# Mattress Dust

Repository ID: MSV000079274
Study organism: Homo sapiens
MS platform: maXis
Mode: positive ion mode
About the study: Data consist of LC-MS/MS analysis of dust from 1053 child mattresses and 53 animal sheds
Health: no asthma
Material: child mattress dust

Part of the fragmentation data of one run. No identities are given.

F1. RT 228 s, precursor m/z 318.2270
[109.0999,1139]; [199.1319,10000]; [200.1351,1089]; [231.0565,527]

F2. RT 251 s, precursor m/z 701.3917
[701.3922,10000]

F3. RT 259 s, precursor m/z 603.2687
[209.0469,452]; [227.0582,3572]; [228.0604,617]; [245.0687,4604]; [246.0730,536]; [263.0782,2184]; [264.0822,226]; [415.1638,10000]; [416.1664,1611]; [417.1682,510]; [433.1716,259]

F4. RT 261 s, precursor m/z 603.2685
[209.0481,421]; [227.0580,3962]; [228.0627,572]; [245.0680,5698]; [246.0711,970]; [263.0791,3601]; [264.0840,398]; [397.1544,341]; [415.1630,10000]; [416.1667,2000]; [417.1671,462]

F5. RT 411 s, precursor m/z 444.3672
[95.0843,727]; [99.0433,1884]; [109.0994,619]; [119.0846,401]; [121.1000,450]; [133.1000,728]; [147.1142,407]; [149.1304,488]; [161.1306,425]; [163.1481,382]; [245.2248,1326]; [246.2294,386]; [263.2347,1646]; [307.2617,10000]; [308.2638,2346]; [323.2545,384]; [325.2722,1777]; [444.3676,5303]

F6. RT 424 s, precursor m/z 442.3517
[95.0833,615]; [99.0431,595]; [109.1006,1019]; [153.1258,1262]; [183.1378,910]; [261.2173,1019]; [317.1441,553]; [323.2571,10000]; [324.2593,2800]; [325.2668,1077]; [335.1529,515]; [371.1744,562]; [416.2143,767]; [442.3503,3574]

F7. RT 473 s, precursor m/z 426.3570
[95.0830,803]; [107.0863,651]; [109.0995,861]; [135.1133,1116]; [147.1120,438]; [177.1249,419]; [307.2616,10000]; [308.2639,2422]; [426.3575,1653]

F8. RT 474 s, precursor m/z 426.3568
[95.0857,483]; [109.0997,465]; [121.0974,445]; [123.1170,292]; [133.1014,290]; [151.1439,419]; [307.2614,10000]; [308.2675,1479]; [309.2699,424]; [426.3571,1555]

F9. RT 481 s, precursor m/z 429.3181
[307.2644,1364]; [308.2645,1021]; [323.3069,647]; [426.3192,2012]; [427.3193,3257]; [429.3180,10000]

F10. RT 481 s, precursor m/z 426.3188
[109.0999,666]; [307.2627,2629]; [322.3084,3235]; [323.3119,1455]; [324.3163,385]; [426.3172,10000]

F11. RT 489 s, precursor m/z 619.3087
[499.3606,678]; [500.3581,243]; [617.3632,288]; [619.3101,10000]

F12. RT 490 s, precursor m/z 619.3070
[133.0822,208]; [499.3565,1088]; [500.3633,295]; [539.3479,143]; [617.3600,297]; [619.3079,10000]

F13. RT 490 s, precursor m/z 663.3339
[543.3848,562]; [544.3916,226]; [661.3973,256]; [663.3321,10000]

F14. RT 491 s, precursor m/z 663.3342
[543.3820,483]; [544.3879,428]; [562.4005,167]; [563.3992,163]; [663.3336,10000]

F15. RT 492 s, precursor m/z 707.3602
[587.4133,331]; [606.4277,331]; [607.4348,443]; [705.4113,216]; [707.3575,10000]

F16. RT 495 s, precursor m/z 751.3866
[650.4625,547]; [751.3862,10000]

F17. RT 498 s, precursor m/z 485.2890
[227.2020,10000]; [243.1242,3220]; [309.2777,3726]; [485.2861,5962]

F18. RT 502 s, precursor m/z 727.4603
[293.2398,116]; [727.4597,10000]

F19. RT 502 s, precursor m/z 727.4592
[727.4579,10000]

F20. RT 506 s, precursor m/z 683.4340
[385.1737,248]; [683.4343,10000]

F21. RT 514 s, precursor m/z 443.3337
[283.2612,2181]; [443.3335,10000]

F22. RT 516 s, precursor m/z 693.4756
[693.4745,10000]

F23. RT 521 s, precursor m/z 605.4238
[305.2485,469]; [605.4210,10000]

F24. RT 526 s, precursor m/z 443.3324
[109.1015,280]; [309.2780,4878]; [310.2807,1283]; [311.2796,193]; [323.2923,562]; [324.2975,337]; [325.3102,193]; [385.2854,194]; [441.3140,186]; [443.3333,10000]

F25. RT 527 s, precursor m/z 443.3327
[309.2777,10000]; [310.2802,2100]; [311.2820,466]; [323.2925,450]; [443.3332,6689]

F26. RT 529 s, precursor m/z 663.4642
[297.2408,393]; [663.4625,10000]

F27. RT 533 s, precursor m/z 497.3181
[144.0747,2954]; [497.3196,10000]

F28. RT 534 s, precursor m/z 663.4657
[663.4648,10000]

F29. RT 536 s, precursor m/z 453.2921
[453.2908,10000]

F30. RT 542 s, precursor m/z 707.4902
[703.4482,229]; [707.4888,10000]

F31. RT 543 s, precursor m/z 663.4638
[663.4644,10000]

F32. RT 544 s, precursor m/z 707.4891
[177.1163,453]; [707.4889,10000]

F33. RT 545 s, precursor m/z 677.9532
[133.0843,10000]; [144.0753,3936]; [166.0887,4673]; [177.1105,5083]; [210.1112,4126]; [221.1372,4863]; [333.1868,5054]; [377.2154,6284]

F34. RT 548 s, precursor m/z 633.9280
[133.0856,9893]; [144.0757,10000]; [166.0877,7036]; [177.1124,8120]; [289.1584,3518]; [329.2995,2751]; [333.1873,5527]; [377.2103,6851]; [443.2941,4233]; [463.2436,3228]; [631.4390,3096]

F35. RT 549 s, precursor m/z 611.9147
[131.0678,2262]; [133.0853,9194]; [134.0880,2542]; [144.0762,10000]; [166.0881,7573]; [177.1109,7837]; [183.2075,2361]; [188.1012,3279]; [221.1392,2131]; [289.1620,4377]; [333.1894,2803]; [377.2106,3115]; [378.2164,1935]; [413.2823,3689]; [421.2389,2673]; [535.3134,2491]

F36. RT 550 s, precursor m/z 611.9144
[133.0854,6948]; [134.0874,1733]; [144.0742,10000]; [166.0896,1687]; [177.1099,7134]; [221.1340,3757]; [333.1847,3435]; [334.1976,1748]; [375.1940,3005]; [377.2163,2561]

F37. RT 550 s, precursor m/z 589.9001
[102.0640,2063]; [133.0864,9126]; [144.0751,10000]; [166.0876,7554]; [177.1121,9946]; [188.1009,8130]; [210.1137,3218]; [215.1257,3428]; [221.1366,2676]; [232.1298,2238]; [283.2610,3933]; [284.2599,2325]; [289.1625,3882]; [309.1949,2115]; [333.1919,6470]; [377.2139,4702]; [421.2408,2761]; [427.2948,2605]

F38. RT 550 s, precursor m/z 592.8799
[133.0852,373]; [144.0768,580]; [166.0865,515]; [177.1107,661]; [178.1158,184]; [188.0989,310]; [221.1418,191]; [265.1572,248]; [289.1583,375]; [331.1693,236]; [333.1899,622]; [420.2285,234]; [551.2999,188]; [592.8789,10000]

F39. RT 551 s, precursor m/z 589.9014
[133.0859,10000]; [144.0764,4392]; [166.0867,2703]; [177.1101,8535]; [188.1024,6553]; [210.1178,3762]; [221.1361,2478]; [284.2668,2433]; [329.3144,2703]; [333.1869,6260]; [375.1979,3423]; [377.2150,5361]; [378.2184,2612]

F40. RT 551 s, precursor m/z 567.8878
[133.0849,10000]; [134.0909,1686]; [144.0750,4561]; [166.0854,2812]; [175.0967,1759]; [177.1118,9307]; [178.1128,2391]; [188.1023,3904]; [197.2260,2206]; [210.1151,1710]; [289.1629,1611]; [333.1880,3730]; [377.2123,2515]; [378.2202,1896]; [413.2858,1624]; [419.2225,2861]; [421.2417,1934]; [443.2966,2081]

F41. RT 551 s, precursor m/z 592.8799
[133.0833,708]; [144.0761,382]; [166.0844,616]; [177.1094,680]; [188.1012,484]; [221.1379,702]; [333.1865,579]; [377.2226,793]; [463.2498,408]; [592.8796,10000]

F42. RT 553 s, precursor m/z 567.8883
[117.0888,1227]; [122.0611,1476]; [133.0842,8018]; [144.0753,10000]; [166.0878,1182]; [177.1119,9312]; [178.1161,1464]; [188.1044,2578]; [221.1352,2061]; [289.1608,1914]; [331.1750,1182]; [333.1892,3311]; [371.2354,1216]; [377.2137,4695]; [419.2286,1250]; [427.3001,1543]; [479.2309,1160]

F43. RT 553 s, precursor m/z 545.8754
[102.0675,2100]; [124.0811,2170]; [131.0726,2014]; [133.0850,10000]; [144.0749,7832]; [166.0879,8013]; [177.1106,9575]; [210.1109,2269]; [221.1395,3533]; [289.1588,2355]; [333.1878,5659]; [334.1859,1815]; [375.1948,6538]; [377.2152,4836]; [399.2760,2227]; [413.2887,1802]; [419.2252,2312]; [525.2780,2369]

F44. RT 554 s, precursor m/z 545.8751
[102.0673,2250]; [124.0796,2472]; [133.0841,10000]; [144.0753,4363]; [166.0897,4189]; [177.1103,9927]; [188.1017,2546]; [221.1370,4573]; [289.1629,2076]; [333.1876,5156]; [375.1983,4524]; [377.2119,4771]; [399.2703,1693]; [420.2289,1804]; [421.2369,2274]; [427.2939,1903]; [463.2546,1693]; [525.2797,1830]

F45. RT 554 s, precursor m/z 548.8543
[133.0848,599]; [144.0743,583]; [166.0887,212]; [177.1112,642]; [221.1406,251]; [243.1192,251]; [289.1639,295]; [333.1898,713]; [334.1884,226]; [375.1994,230]; [377.2087,471]; [399.2634,252]; [419.2186,260]; [463.2489,262]; [546.3600,226]; [548.8536,10000]

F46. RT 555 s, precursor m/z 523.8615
[133.0845,10000]; [134.0872,1307]; [144.0755,6411]; [146.0910,1753]; [155.0971,1992]; [166.0888,3557]; [177.1118,7871]; [188.1022,2500]; [221.1337,2375]; [289.1619,2147]; [331.1723,1847]; [333.1858,3879]; [375.1988,1888]; [377.2158,4875]; [378.2131,1328]; [399.2645,1338]; [419.2238,2313]; [481.2577,1785]

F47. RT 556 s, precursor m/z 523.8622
[124.0756,1292]; [133.0857,10000]; [144.0746,3054]; [155.0978,1772]; [166.0869,2559]; [177.1104,6206]; [179.1207,1122]; [188.0981,1620]; [210.1150,1131]; [221.1370,1620]; [261.1262,1122]; [289.1598,1235]; [333.1888,2076]; [334.1953,1804]; [377.2127,3376]; [413.2853,1813]; [427.3011,1107]; [481.2592,1307]

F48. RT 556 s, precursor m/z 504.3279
[133.0857,509]; [144.0755,1176]; [166.0896,269]; [177.1110,858]; [221.1379,419]; [289.1609,234]; [333.1863,445]; [377.2104,486]; [399.2656,243]; [463.2542,247]; [481.2689,393]; [501.3124,527]; [501.3786,402]; [501.8227,529]; [502.3765,247]; [504.3272,10000]

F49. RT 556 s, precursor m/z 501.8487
[102.0668,5044]; [133.0851,10000]; [144.0764,6426]; [155.0984,2495]; [166.0880,5386]; [177.1104,7266]; [199.0890,2598]; [221.1394,4546]; [277.0846,2922]; [287.1428,3914]; [289.1597,4478]; [333.1863,6069]; [334.1940,3247]; [375.1994,3333]; [377.2095,7690]; [421.2403,2786]; [479.8082,2786]; [481.2627,3179]

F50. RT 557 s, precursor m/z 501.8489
[124.0783,1103]; [133.0856,10000]; [144.0736,5591]; [146.0959,1215]; [166.0885,3179]; [177.1104,5942]; [188.1007,1262]; [199.0903,1094]; [221.1381,2037]; [289.1629,1580]; [333.1873,5356]; [334.1819,1794]; [377.2129,3364]; [399.2645,1290]; [419.2270,1393]; [427.3043,1281]; [437.2321,1103]; [443.3030,1309]

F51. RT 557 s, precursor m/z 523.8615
[133.0842,10000]; [144.0777,6885]; [177.1104,8994]; [221.1330,7095]; [333.1880,8755]; [377.2151,4221]; [481.2570,4014]

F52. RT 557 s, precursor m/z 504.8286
[144.0742,956]; [166.0874,754]; [177.1085,774]; [333.1834,821]; [334.1894,369]; [375.2021,473]; [377.2164,1015]; [378.2126,476]; [457.3100,496]; [501.3322,466]; [502.3246,493]; [504.8278,10000]

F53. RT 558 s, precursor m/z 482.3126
[133.0824,1178]; [144.0746,665]; [166.0897,273]; [177.1084,662]; [221.1350,278]; [289.1575,280]; [333.1904,443]; [377.2127,616]; [399.2701,286]; [419.2220,340]; [421.2404,271]; [437.2457,259]; [457.2968,235]; [463.2577,273]; [479.3015,283]; [479.8084,616]; [480.3011,254]; [482.3120,10000]

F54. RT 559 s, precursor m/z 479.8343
[102.0650,4006]; [133.0850,9380]; [144.0739,8281]; [155.0974,1986]; [166.0857,5444]; [177.1105,10000]; [233.0645,2003]; [289.1608,3472]; [333.1880,9282]; [347.1621,2137]; [375.2014,3472]; [377.2130,6846]; [419.2265,3523]; [427.2935,2571]; [428.3079,2153]; [435.2206,2871]; [437.2267,2070]; [457.3002,2471]

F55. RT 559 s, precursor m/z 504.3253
[133.0842,562]; [144.0733,931]; [166.0912,502]; [177.1127,379]; [289.1596,387]; [333.1855,769]; [377.2145,604]; [421.2423,280]; [479.3046,293]; [501.3686,400]; [501.8257,599]; [502.3901,400]; [504.3246,10000]

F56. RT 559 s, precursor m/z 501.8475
[133.0831,10000]; [144.0756,5557]; [166.0884,4709]; [177.1093,8213]; [188.1022,4250]; [221.1453,4348]; [289.1606,2827]; [333.1855,2729]; [377.2112,3550]; [481.2531,3188]

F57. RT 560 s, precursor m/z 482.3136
[133.0856,1006]; [144.0746,1158]; [166.0866,559]; [177.1114,860]; [210.1111,304]; [289.1611,417]; [333.1879,918]; [375.1966,487]; [377.2142,620]; [393.2046,310]; [419.2235,302]; [437.2344,302]; [479.2999,829]; [479.7973,694]; [482.3124,10000]

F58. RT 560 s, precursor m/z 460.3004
[133.0858,785]; [144.0751,648]; [166.0850,343]; [177.1115,696]; [221.1341,377]; [289.1571,305]; [333.1893,819]; [339.3275,368]; [377.2051,514]; [421.2364,314]; [437.2273,588]; [457.2927,791]; [457.7905,717]; [460.2998,10000]

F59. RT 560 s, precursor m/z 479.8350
[133.0846,10000]; [144.0755,6235]; [166.0841,2366]; [177.1114,7471]; [188.1057,2593]; [333.1871,4443]; [377.2152,3086]; [421.2469,3621]; [437.2361,2490]; [457.2944,2532]

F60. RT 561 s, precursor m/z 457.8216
[133.0850,5593]; [144.0749,8401]; [177.1109,10000]; [289.1590,3573]; [309.2743,8127]; [333.1892,8695]; [375.2021,2981]; [377.2144,6798]; [385.2555,2883]; [421.2422,4213]; [437.2433,5518]

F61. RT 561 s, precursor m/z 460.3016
[133.0846,745]; [144.0757,472]; [166.0892,462]; [177.1109,689]; [189.0417,493]; [289.1607,360]; [333.1830,360]; [371.2331,567]; [457.2977,594]; [457.7955,392]; [460.2989,10000]

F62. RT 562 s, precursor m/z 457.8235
[133.0849,8014]; [144.0745,7979]; [166.0864,3476]; [177.1110,9241]; [289.1598,3510]; [309.2756,10000]; [310.2879,4769]; [333.1906,6393]; [339.3275,4207]; [437.2337,4304]

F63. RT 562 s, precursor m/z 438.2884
[133.0846,1837]; [435.7783,2323]; [436.2784,1581]; [438.2868,10000]

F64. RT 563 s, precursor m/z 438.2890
[133.0856,2354]; [145.0160,1904]; [435.2861,1890]; [438.2867,10000]

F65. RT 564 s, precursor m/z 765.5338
[765.5344,10000]

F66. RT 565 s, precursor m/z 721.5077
[133.0819,190]; [721.5071,10000]

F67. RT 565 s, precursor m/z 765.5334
[765.5337,10000]

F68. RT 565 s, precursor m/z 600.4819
[215.1266,10000]; [216.1300,1483]; [311.2938,9819]; [312.2968,2966]; [313.3025,886]; [600.4862,3171]

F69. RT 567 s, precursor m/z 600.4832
[125.0979,533]; [215.1263,8501]; [216.1300,1251]; [311.2925,10000]; [312.2952,1598]; [313.2990,390]; [600.4802,2976]

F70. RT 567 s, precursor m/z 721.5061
[177.1127,95]; [721.5051,10000]

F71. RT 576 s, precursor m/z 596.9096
[117.0930,2847]; [133.0852,3235]; [144.0764,4055]; [177.1090,10000]; [215.1255,3599]; [311.2926,3030]; [333.1853,2620]

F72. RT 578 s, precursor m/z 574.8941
[133.0834,4917]; [144.0738,4631]; [166.0889,5493]; [177.1122,10000]; [221.1346,4468]; [377.2110,4795]; [419.2206,4590]

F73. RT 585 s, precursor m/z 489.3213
[102.0662,513]; [133.0850,1334]; [144.0765,1127]; [166.0891,870]; [177.1130,609]; [333.1876,783]; [377.2111,1097]; [486.3156,571]; [489.3197,10000]

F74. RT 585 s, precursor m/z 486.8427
[133.0873,5645]; [144.0737,4753]; [166.0856,2671]; [177.1106,10000]; [221.1377,3911]; [333.1904,5669]; [377.2168,2764]; [441.3188,2505]; [471.3311,2974]; [481.2653,4004]
